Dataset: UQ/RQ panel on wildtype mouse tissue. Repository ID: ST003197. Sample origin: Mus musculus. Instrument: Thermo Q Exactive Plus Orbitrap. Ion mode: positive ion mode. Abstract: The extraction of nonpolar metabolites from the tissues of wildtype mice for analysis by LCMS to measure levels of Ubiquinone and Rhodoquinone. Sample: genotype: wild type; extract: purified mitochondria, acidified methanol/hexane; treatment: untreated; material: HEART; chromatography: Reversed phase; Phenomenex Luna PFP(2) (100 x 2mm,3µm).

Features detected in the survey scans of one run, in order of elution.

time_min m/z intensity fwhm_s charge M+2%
8.26 731.491 1.9e4 1 - -
8.26 746.560 1.7e4 2 - -
8.26 808.570 1.4e4 1 - -
8.27 639.602 2.1e4 3 - -
8.27 673.536 1.9e4 2 - -
8.27 819.598 1.6e4 4 - -
8.27 897.734 2.8e4 4 - -
8.27 891.675 1.8e4 1 - -
8.27 967.661 1.5e4 2 - -
8.27 836.590 2.0e4 2 - -
8.27 624.604 1.5e4 3 - -
8.28 643.516 1.6e4 6 - -
8.28 797.530 1.6e4 3 - -
8.28 814.646 1.5e4 6 - -
8.28 608.583 1.4e4 2 - -
8.28 792.580 2.3e4 18 - -
8.29 780.549 1.9e4 1 - -
8.29 682.643 1.7e4 3 - -
8.30 686.540 2.5e4 8 - -
8.30 832.650 1.9e4 5 - -
8.30 811.570 1.8e4 4 - -
8.30 639.617 2.6e4 3 - -
8.30 648.476 1.4e4 2 2 -
8.30 832.660 1.7e4 1 - -
8.30 717.554 1.5e4 7 - -
8.30 820.602 1.4e4 12 - -
8.31 780.558 1.8e4 1 - -
8.31 816.642 1.6e4 8 - -
8.31 891.662 1.4e4 5 - -
8.31 907.647 2.3e4 2 - -
8.31 710.506 1.6e4 5 - -
8.31 719.556 1.5e4 3 - -
8.31 664.614 2.1e4 6 1 -
8.31 703.535 1.4e4 2 - -
8.31 654.605 1.4e4 15 - -
8.31 673.531 1.8e4 4 - -
8.31 707.493 1.7e4 8 - -
8.31 922.721 1.5e4 1 - -
8.31 923.776 1.5e4 1 - -
8.32 793.598 2.2e4 7 - -
8.32 624.607 1.8e4 6 - -
8.32 776.586 1.6e4 1 - -
8.32 659.510 1.8e4 7 - -
8.32 706.510 1.5e4 4 - -
8.32 670.626 1.5e4 16 - -
8.32 881.630 1.4e4 8 - -
8.33 694.623 1.5e4 1 - -
8.33 957.270 1.4e4 14 - -
8.33 836.593 1.5e4 2 - -
8.34 929.182 1.7e4 1 - -
8.34 749.543 1.5e4 3 - -
8.34 639.604 3.3e4 4 - -
8.34 949.283 2.0e4 13 - -
8.34 780.555 1.8e4 2 - -
8.34 840.564 1.4e4 13 - -
8.34 694.638 1.5e4 3 - -
8.34 605.410 1.5e4 2 - -
8.35 631.556 2.8e4 1 - -
8.35 897.740 2.4e4 1 - -
8.35 605.530 2.3e4 3 - -
8.35 907.639 2.1e4 5 - -
8.35 836.583 2.1e4 31 - -
8.35 869.706 2.1e4 5 1 -
8.35 808.580 1.6e4 8 - -
8.35 884.698 1.5e4 2 - -
8.35 893.705 3.3e4 5 1 -
8.35 631.541 3.1e4 26 - -
8.35 919.716 2.7e4 4 - -
8.35 896.726 2.4e4 7 - -
8.35 643.368 2.3e4 3 - -
8.35 858.667 2.2e4 14 - -
8.35 787.602 2.2e4 3 - -
8.35 863.619 2.1e4 18 1 -
8.35 701.408 2.0e4 14 1 -
8.35 929.189 1.9e4 5 1 -
8.35 757.462 1.9e4 11 - -
8.35 920.705 1.9e4 4 - -
8.35 791.557 1.9e4 8 - -
8.35 928.189 1.9e4 5 - -
8.35 911.709 1.8e4 8 - -
8.35 814.642 1.8e4 3 - -
8.35 917.700 1.7e4 5 1 -
8.35 883.686 1.7e4 5 - -
8.35 811.567 1.6e4 4 - -
8.35 819.594 1.5e4 2 - -
8.35 861.495 1.4e4 3 - -
8.35 698.657 1.4e4 8 - -
8.35 854.576 1.8e4 2 - -
8.35 912.255 1.6e4 10 - -
8.35 837.586 1.4e4 10 - -
8.36 746.567 2.0e4 7 - -
8.36 808.578 1.8e4 20 - -
8.36 682.637 1.8e4 7 - -
8.36 789.623 1.6e4 3 - -
8.36 686.528 2.3e4 1 - -
8.36 721.496 1.5e4 7 - -
8.36 927.187 2.2e4 7 - -
8.36 652.635 1.7e4 24 - -
8.36 744.573 1.7e4 2 - -
8.36 819.599 1.5e4 4 - -
8.36 699.407 1.5e4 14 - -
8.36 885.702 1.5e4 2 - -
8.36 673.536 1.7e4 3 - -
8.36 611.354 1.5e4 16 - -
8.36 674.507 1.4e4 13 - -
8.36 656.525 1.4e4 9 - -
8.36 726.465 1.4e4 10 - -
8.36 794.612 1.4e4 11 - -
8.37 950.280 1.9e4 13 - -
8.37 867.687 1.5e4 5 - -
8.37 749.555 1.4e4 2 - -
8.37 727.463 1.7e4 14 - -
8.37 880.630 2.5e4 10 - -
8.37 854.580 2.1e4 65 - -
8.37 751.526 2.0e4 7 - -
8.37 682.493 1.9e4 2 - -
8.37 700.559 1.7e4 5 - -
8.38 780.545 2.2e4 5 - -
8.38 790.589 1.8e4 8 - -
8.38 881.611 1.5e4 2 - -
8.38 777.583 1.5e4 2 - -
8.38 840.541 1.4e4 3 - -
8.38 673.534 1.9e4 15 - -
8.38 834.606 1.4e4 4 - -
8.38 749.543 1.7e4 7 - -
8.38 891.663 1.5e4 8 - -
8.38 858.659 1.5e4 2 - -
8.38 909.681 1.5e4 8 - -
8.39 731.494 2.1e4 9 - -
8.39 948.282 2.3e4 11 - -
8.40 811.572 1.5e4 1 - -
8.40 748.549 2.2e4 10 - -
8.40 744.580 1.8e4 16 1 -
8.40 629.502 1.7e4 16 - -
8.40 835.583 1.7e4 1 - -
8.40 920.706 2.1e4 37 - -
8.40 707.491 1.9e4 6 - -
8.40 869.703 1.8e4 4 - -
8.40 818.462 1.7e4 2 - -
8.40 687.403 1.5e4 4 - -
8.41 780.551 1.9e4 7 - -
8.41 777.595 1.6e4 1 2 -
8.41 682.628 1.4e4 4 - -
8.41 733.560 1.4e4 2 - -
8.41 761.587 1.8e4 10 - -
8.41 790.593 1.7e4 2 - -
8.41 762.567 1.8e4 7 - -
8.42 700.563 1.5e4 3 - -
8.42 719.549 1.4e4 5 - -
8.43 919.712 1.6e4 1 - -
8.43 881.633 1.6e4 6 - -
8.43 746.567 1.8e4 6 - -
8.43 735.540 1.4e4 5 - -
8.43 686.400 3.2e4 1 - -
8.43 705.513 1.7e4 8 - -
8.43 774.592 1.5e4 2 - -
8.44 701.402 1.5e4 1 - -
8.44 774.573 1.5e4 2 - -
8.44 707.481 1.4e4 1 - -
8.44 639.603 2.2e4 2 - -
8.44 751.523 2.0e4 6 - -
8.44 624.612 1.4e4 4 - -
8.44 656.526 1.5e4 2 - -
8.44 659.509 1.4e4 4 - -
8.45 614.484 3.0e4 19 - -
8.45 776.581 2.1e4 24 - -
8.45 832.649 2.0e4 7 - -
8.45 687.544 1.5e4 19 - -
8.45 666.464 1.5e4 20 - -
8.45 682.486 2.1e4 14 - -
8.45 677.482 1.9e4 10 - -
8.45 649.439 1.8e4 4 - -
8.45 601.468 2.1e4 16 - -
8.45 789.625 1.7e4 2 - -
8.45 834.594 1.4e4 2 - -
8.46 635.464 3.0e4 7 - -
8.46 645.501 2.2e4 10 - -
8.46 811.570 1.8e4 4 - -
8.46 659.502 1.6e4 1 - -
8.46 774.583 2.0e4 7 - -
8.46 689.529 1.9e4 4 - -
8.46 811.563 1.7e4 3 - -
8.46 733.556 1.5e4 2 - -
8.46 677.491 1.4e4 1 - -
8.46 744.584 1.5e4 3 - -
8.47 793.595 2.1e4 18 - -
8.47 923.769 1.5e4 6 - -
8.47 880.619 2.0e4 1 - -
8.47 791.559 1.6e4 6 - -
8.47 656.524 1.4e4 2 - -
8.48 921.730 3.2e4 7 - -
8.48 617.477 1.8e4 1 - -
8.48 907.650 1.8e4 5 - -
8.48 797.522 1.6e4 2 - -
8.48 902.692 1.6e4 4 - -
8.48 643.524 1.5e4 1 - -
8.48 880.630 2.2e4 1 - -
8.48 775.594 1.6e4 1 - -
8.48 840.548 1.6e4 2 - -
8.48 861.496 1.5e4 3 - -
8.48 789.619 1.5e4 1 - -
8.48 705.518 1.4e4 1 - -
8.49 707.501 1.5e4 1 - -
8.49 788.613 3.0e4 155 1 -
8.49 893.702 2.6e4 10 - -
8.49 748.549 2.2e4 7 - -
8.49 659.508 1.7e4 2 - -
8.49 922.738 1.7e4 2 - -
8.49 706.510 1.4e4 9 - -
8.49 934.880 1.4e4 6 - -
8.49 639.617 2.0e4 5 - -
8.49 790.587 1.7e4 8 - -
8.49 811.578 1.4e4 1 - -
8.49 633.647 2.6e4 13 - -
8.49 649.435 1.6e4 2 - -
8.49 922.730 1.6e4 8 - -
8.50 814.643 1.6e4 10 - -
8.50 777.580 1.8e4 5 - -
8.50 710.505 1.7e4 15 - -
8.50 661.504 2.5e4 5 - -
8.50 774.440 1.9e4 4 - -
8.50 832.642 1.8e4 3 - -
8.50 775.578 1.5e4 15 - -
8.50 804.602 1.5e4 29 - -
8.50 835.573 2.4e4 10 - -
8.50 818.470 1.8e4 5 - -
8.50 922.738 1.6e4 1 - -
8.50 811.565 1.5e4 2 - -
8.51 746.562 1.6e4 2 - -
8.51 904.847 1.8e4 9 - -
8.51 705.512 1.6e4 28 - -
8.51 677.489 1.6e4 4 - -
8.52 925.766 1.6e4 4 - -
8.52 677.478 1.4e4 2 - -
8.52 922.725 1.8e4 6 - -
8.52 894.706 1.7e4 6 - -
8.52 879.817 1.6e4 11 - -
8.52 834.593 1.4e4 2 - -
8.52 906.854 2.4e4 2 - -
8.52 780.554 2.1e4 11 - -
8.52 757.465 1.7e4 10 - -
8.52 733.555 1.5e4 2 - -
8.52 749.543 1.5e4 3 - -
8.52 648.474 1.5e4 2 - -
8.52 917.700 1.4e4 11 1 -
8.53 659.516 1.4e4 2 - -
8.53 832.654 1.7e4 3 - -
8.53 782.559 1.4e4 2 - -
8.54 907.645 1.9e4 3 - -
8.54 639.602 1.8e4 5 - -
8.54 894.714 1.7e4 2 - -
8.54 819.591 1.6e4 1 - -
8.54 707.486 1.4e4 2 - -
8.54 601.462 1.6e4 2 - -
8.54 635.470 2.5e4 1 - -
8.54 792.580 2.2e4 3 - -
8.54 761.590 2.1e4 5 - -
8.54 617.469 1.7e4 19 - -
8.54 840.542 1.6e4 1 - -
8.54 797.524 1.6e4 2 - -
8.55 639.614 2.3e4 2 - -
8.55 840.561 1.6e4 3 - -
8.55 902.696 1.4e4 3 - -
8.55 896.716 1.6e4 2 - -
8.56 629.496 1.6e4 1 - -
8.57 934.881 1.7e4 3 - -
8.57 686.542 2.1e4 2 - -
8.57 792.574 2.1e4 2 - -
8.57 673.529 1.4e4 2 - -
8.58 731.491 2.0e4 7 - -
8.58 674.509 1.4e4 9 - -
8.59 601.468 2.1e4 11 - -
8.59 832.648 1.8e4 5 - -
8.59 757.466 1.6e4 7 - -
8.59 904.840 1.5e4 3 - -
8.59 774.586 1.8e4 2 - -
8.59 909.682 1.4e4 1 - -
8.59 797.536 1.6e4 4 - -
8.59 817.466 2.7e4 2 - -
8.59 835.569 1.5e4 1 - -
8.60 774.447 2.0e4 6 - -
8.60 811.575 1.5e4 1 - -
8.60 706.510 1.8e4 4 - -
8.60 879.814 1.9e4 9 - -
8.60 782.557 1.5e4 4 - -
8.61 686.533 2.2e4 2 - -
8.61 789.610 1.5e4 5 - -
8.61 746.565 1.9e4 14 - -
8.61 811.558 1.6e4 1 - -
8.61 923.761 1.4e4 1 - -
8.61 885.702 1.4e4 3 - -
8.62 716.553 3.3e4 280 - -
8.62 792.570 2.0e4 1 - -
8.62 922.735 1.6e4 1 - -
8.62 762.569 1.5e4 8 - -
8.62 624.608 1.6e4 9 - -
8.62 707.489 1.4e4 2 - -
8.62 796.531 3.0e4 55 - -
8.62 751.526 2.2e4 18 - -
8.62 907.651 2.0e4 14 - -
8.62 793.602 1.9e4 1 1 -
8.63 633.638 1.8e4 4 - -
8.63 869.708 1.5e4 2 - -
8.63 750.523 2.6e4 25 - -
8.63 713.446 2.4e4 23 - -
8.63 643.368 1.9e4 4 - -
8.63 629.503 1.8e4 13 - -
8.63 797.524 1.5e4 4 - -
8.63 864.644 1.5e4 1 1 -
8.63 878.823 2.8e4 27 - -
8.63 727.466 1.6e4 12 - -
8.63 733.550 1.5e4 4 - -
8.63 619.437 1.5e4 5 - -
8.63 748.550 2.5e4 7 - -
8.63 744.581 1.8e4 20 - -
8.64 730.423 3.2e4 36 - -
8.64 819.600 2.0e4 8 - -
8.64 649.442 1.9e4 13 - -
8.64 682.481 1.7e4 1 - -
8.64 791.557 1.4e4 8 - -
8.64 881.629 1.4e4 4 - -
8.64 639.617 1.8e4 6 - -
8.64 673.532 1.7e4 4 - -
8.64 666.468 1.5e4 1 - -
8.64 633.649 1.7e4 2 - -
8.64 705.518 1.6e4 2 - -
8.64 840.553 1.4e4 1 - -
8.64 854.580 1.9e4 16 - -
8.64 911.712 1.7e4 3 - -
8.64 701.408 1.6e4 1 - -
8.64 656.525 1.5e4 17 - -
8.65 659.516 1.5e4 1 - -
8.65 731.505 1.5e4 2 - -
8.65 726.466 1.4e4 9 - -
8.65 719.549 1.6e4 4 1 -
8.65 624.610 1.5e4 3 1 -
8.65 686.531 2.2e4 2 - -
8.65 782.568 1.5e4 3 - -
8.65 886.701 1.4e4 2 - -
8.66 761.588 1.9e4 8 - -
8.66 700.560 1.7e4 15 1 -
8.66 659.508 1.6e4 4 - -
8.66 879.619 2.9e4 5 - -
8.66 605.417 1.8e4 29 - -
8.66 677.490 1.5e4 1 - -
8.66 811.570 2.0e4 5 - -
8.66 784.581 2.2e4 39 - -
8.66 701.400 1.5e4 2 - -
8.66 863.615 1.5e4 1 - -
8.67 686.543 2.6e4 5 - -
8.67 858.663 1.9e4 11 - -
8.67 869.705 1.7e4 4 - -
8.67 710.502 1.6e4 5 - -
8.67 814.658 1.5e4 1 - -
8.67 622.438 1.5e4 6 - -
8.67 922.731 1.8e4 3 - -
8.68 907.850 2.4e4 26 - -
8.68 731.493 2.3e4 4 - -
8.68 689.529 1.9e4 16 - -
8.68 832.648 1.6e4 2 - -
8.68 690.527 2.0e4 43 - -
8.68 749.540 1.4e4 2 - -
8.68 806.583 1.4e4 7 - -
8.68 730.562 2.6e4 7 - -
8.68 774.447 2.0e4 8 1 -
8.68 790.587 1.7e4 4 - -
8.68 666.465 1.6e4 11 - -
8.68 789.616 1.6e4 3 - -
8.68 837.585 1.5e4 4 - -
8.68 834.591 1.5e4 1 - -
8.69 762.565 1.6e4 3 - -
8.69 820.601 1.5e4 10 - -
8.69 687.544 1.4e4 3 - -
8.69 761.582 1.6e4 2 - -
8.69 863.625 1.6e4 2 - -
8.70 673.537 1.6e4 2 - -
8.70 733.556 1.5e4 2 - -
8.70 838.611 1.5e4 4 - -
8.70 631.542 2.9e4 22 1 -
8.70 919.717 2.7e4 11 - -
8.70 896.718 2.7e4 1 - -
8.70 686.533 2.4e4 2 - -
8.70 894.706 1.8e4 11 - -
8.70 643.519 1.7e4 33 - -
8.70 891.666 1.5e4 5 - -
8.70 687.404 1.4e4 20 - -
8.71 710.511 1.6e4 6 - -
8.71 808.578 1.6e4 10 - -
8.71 932.864 1.5e4 11 - -
8.71 721.493 1.4e4 10 - -
8.72 614.484 3.1e4 61 - -
8.72 935.882 1.6e4 10 - -
8.72 686.537 2.5e4 3 - -
8.72 645.502 2.0e4 23 - -
8.72 673.528 1.8e4 4 - -
8.72 669.425 2.7e4 2 - -
8.72 749.557 1.4e4 1 - -
8.72 793.601 1.6e4 1 - -
8.72 624.606 1.5e4 7 - -
8.73 879.620 2.9e4 20 - -
